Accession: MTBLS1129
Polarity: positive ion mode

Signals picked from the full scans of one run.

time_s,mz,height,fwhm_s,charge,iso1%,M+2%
103,338.948,3.8e3,49,-,-,-
103,241.999,2.7e3,3,-,-,-
103,357.077,3.6e3,65,-,-,-
104,325.916,2.8e3,7,-,-,-
104,190.004,2.7e3,54,-,-,-
104,203.034,2.3e4,53,-,-,-
104,257.975,1.4e4,3,-,-,-
104,118.122,1.0e4,49,1,7,-
104,289.926,6.2e3,53,-,-,-
104,108.536,5.5e3,51,-,-,-
104,254.997,4.8e3,16,-,-,-
104,204.045,4.5e3,51,-,-,-
104,275.987,3.0e3,22,-,-,-
105,290.944,1.4e4,52,-,-,-
105,147.989,3.2e3,61,-,-,-
105,236.986,2.9e3,3,-,-,-
105,257.979,1.4e4,28,-,-,-
105,216.083,2.6e3,3,-,-,-
106,79.018,1.2e4,53,-,-,-
106,162.007,6.4e3,72,-,-,-
106,247.167,3.4e3,12,-,-,-
106,160.987,1.7e4,54,-,-,-
106,258.979,3.0e3,49,-,-,-
106,134.117,1.9e4,8,1,7,-
106,216.089,2.7e3,4,-,-,-
107,293.073,7.0e3,4,1,12,-
107,375.114,1.3e4,3,1,14,-
107,137.045,6.2e3,5,-,-,-
107,275.073,3.9e3,3,-,-,-
107,250.080,3.8e3,6,-,-,-
107,262.163,2.8e3,4,1,21,-
108,920.272,5.3e3,3,2,69,-
108,309.168,4.0e3,3,2,33,-
108,328.147,3.7e3,4,-,-,-
108,350.658,3.1e3,2,2,34,-
109,357.081,2.9e3,7,-,-,-
109,236.989,2.8e3,2,-,-,-
109,239.966,4.9e3,4,1,24,-
109,272.933,4.4e3,9,-,-,-
109,412.256,8.8e3,3,1,23,-
109,285.667,8.1e3,3,2,33,-
109,436.253,8.0e3,4,1,22,-
109,570.324,4.6e3,3,1,26,-
109,304.640,3.7e3,3,2,31,-
110,412.252,8.4e3,3,1,23,-
110,385.227,5.4e3,2,2,39,-
110,414.270,3.7e3,3,-,-,-
110,302.177,3.5e3,3,2,30,-
110,396.218,2.6e3,2,-,-,-
110,239.969,4.9e3,7,-,-,-
110,246.206,4.2e3,2,-,-,-
110,258.130,3.3e3,11,-,-,-
111,192.066,1.8e4,3,1,9,-
111,209.091,9.2e3,3,-,-,-
111,174.054,4.0e3,3,-,-,-
111,594.297,3.6e3,2,1,29,-
111,357.074,2.8e3,4,-,-,-
111,146.061,8.9e3,3,-,-,-
111,231.907,3.8e3,3,-,-,-
111,351.165,2.8e3,2,-,-,-
112,167.011,9.3e3,51,-,-,-
112,334.519,4.9e3,2,-,-,-
112,358.208,3.4e3,2,3,89,-
112,250.080,2.7e3,2,-,-,-
112,383.012,2.7e3,3,-,-,-
112,630.084,1.5e4,2,1,19,9
112,346.033,1.4e4,2,2,25,-
112,355.037,1.2e4,2,2,28,-
112,542.067,1.2e4,2,1,16,-
112,327.060,1.2e4,2,2,24,-
112,136.062,1.1e4,3,-,-,-
112,653.111,1.0e4,2,-,-,-
112,668.030,6.9e3,2,-,-,-
112,268.103,4.5e3,2,1,14,-
112,388.009,4.4e3,2,2,29,-
112,278.071,4.4e3,2,-,-,-
112,338.047,4.4e3,2,-,-,-
112,691.065,3.8e3,2,-,-,-
112,375.553,2.9e3,2,-,-,-
113,112.050,9.3e3,3,-,-,-
113,413.202,5.0e3,3,-,-,-
113,268.107,4.2e3,4,-,-,-
113,236.992,3.9e3,4,-,-,-
113,152.056,2.2e4,5,-,-,-
113,669.106,1.5e4,2,1,20,-
113,307.065,1.4e4,2,1,10,-
113,354.030,1.3e4,2,2,26,-
113,556.001,4.4e3,2,-,-,-
113,335.057,4.3e3,2,2,30,-
113,518.057,3.4e3,2,-,-,-
113,252.110,3.2e3,4,-,-,-
113,363.035,2.8e3,2,2,29,-
113,479.580,1.1e4,2,2,38,-
113,490.575,3.4e3,3,2,39,-
113,124.086,3.2e3,15,-,-,-
113,369.035,2.9e3,2,-,-,-
113,378.214,2.7e3,2,3,57,-
114,391.672,6.7e3,2,2,25,-
114,498.557,6.4e3,2,2,41,-
114,358.700,6.3e3,2,-,-,-
114,992.293,2.6e3,4,1,48,-
114,738.371,1.4e4,1,1,34,-
114,310.176,1.2e4,7,1,18,-
114,493.292,4.8e3,2,2,54,-
114,254.161,3.4e3,2,-,-,-
114,497.277,3.3e3,2,2,52,-
114,504.282,3.0e3,2,2,61,-
114,407.238,2.9e3,2,2,58,-
114,716.390,1.5e4,2,1,33,-
114,486.786,3.5e3,2,-,-,-
114,346.528,2.8e3,2,-,-,-
114,267.029,1.4e4,3,-,-,-
114,333.991,1.3e4,3,1,13,-
114,263.071,1.2e4,3,1,16,-
114,654.096,9.4e3,2,1,21,-
114,188.068,9.3e3,2,-,-,-
114,245.061,4.7e3,3,-,-,-
114,599.353,3.0e3,3,1,37,-
114,692.042,2.7e3,2,-,-,-
115,120.338,2.1e4,2,-,-,-
115,102.046,1.3e4,2,-,-,-
115,91.054,1.2e4,2,1,9,-
115,119.072,1.0e4,2,-,-,-
115,131.049,9.7e3,1,-,-,-
115,204.035,9.4e3,2,-,-,-
115,302.001,8.2e3,3,-,-,-
115,572.138,7.9e3,2,-,-,-
115,234.059,7.8e3,3,-,-,-
115,621.333,7.7e3,2,1,22,-
115,93.070,7.0e3,2,1,10,-
115,247.128,7.0e3,2,-,-,-
115,453.065,6.6e3,2,1,21,-
115,77.039,5.7e3,2,-,-,-
115,391.096,4.8e3,2,-,-,-
115,352.002,4.3e3,3,-,-,-
115,272.021,4.2e3,3,-,-,-
115,210.050,3.8e3,3,-,-,-
115,117.057,3.6e3,2,-,-,-
115,467.078,3.0e3,2,-,-,-
115,534.194,2.9e3,1,-,-,-
115,388.084,2.8e3,1,-,-,-
115,246.206,2.6e3,2,-,-,-
115,107.048,2.6e3,3,-,-,-
115,393.027,2.6e3,3,-,-,-
115,279.096,6.5e3,8,-,-,-
115,294.537,3.5e3,2,-,-,-
115,510.557,2.7e3,3,-,-,-
115,447.592,2.7e3,2,-,-,-
115,174.016,2.6e3,2,-,-,-
115,550.117,8.2e3,2,1,20,-
115,439.596,7.4e3,2,-,-,-
115,279.092,6.7e3,6,-,-,-
115,458.572,4.9e3,2,-,-,-
115,491.586,4.5e3,3,2,35,-
115,427.133,3.8e3,2,-,-,-
115,281.113,3.6e3,3,-,-,-
116,589.138,1.5e4,2,1,21,-
116,573.144,1.0e4,2,1,18,-
116,314.047,6.1e3,2,-,-,-
116,476.037,4.1e3,2,-,-,-
116,315.056,3.6e3,2,-,-,-
116,314.181,3.3e3,2,2,43,-
116,363.553,2.9e3,2,3,55,-
116,306.051,9.7e3,2,2,21,-
116,479.290,6.2e3,2,2,47,-
116,572.285,2.6e3,1,2,53,-
116,287.076,2.6e3,3,-,-,-
116,244.165,1.1e4,2,-,-,-
116,336.069,7.1e3,2,-,-,-
116,440.091,5.0e3,3,-,-,-
116,490.280,4.9e3,2,2,55,-
116,459.065,3.5e3,3,-,-,-
116,329.206,2.6e3,2,2,39,-
117,367.150,1.8e4,2,1,17,-
117,472.281,1.2e4,2,2,46,-
117,357.248,9.4e3,2,1,21,-
117,179.129,4.5e3,2,2,20,-
117,468.069,2.9e3,4,2,28,-
117,483.271,1.3e4,2,2,52,-
117,308.686,3.9e3,2,-,-,-
117,494.264,3.2e3,2,2,48,-
117,673.385,3.1e3,2,-,-,-
117,309.188,2.6e3,2,-,-,-
117,459.601,5.6e3,1,2,41,-
117,478.577,4.0e3,2,-,-,-
117,204.043,2.8e3,3,-,-,-
118,240.102,1.5e4,2,1,15,-
118,364.707,5.1e3,2,2,35,-
118,386.689,4.4e3,2,2,49,-
118,262.083,4.3e3,2,-,-,-
118,401.214,3.9e3,2,1,31,-
118,412.250,3.2e3,2,-,-,-
118,451.602,2.9e3,2,-,-,-
118,250.093,1.5e4,2,-,-,-
118,342.165,1.3e4,2,-,-,-
118,263.596,1.0e4,3,2,27,-
118,346.966,5.7e3,2,2,39,-
118,612.078,3.5e3,2,-,-,-
119,306.543,7.8e3,2,2,27,-
119,347.216,4.8e3,2,-,-,-
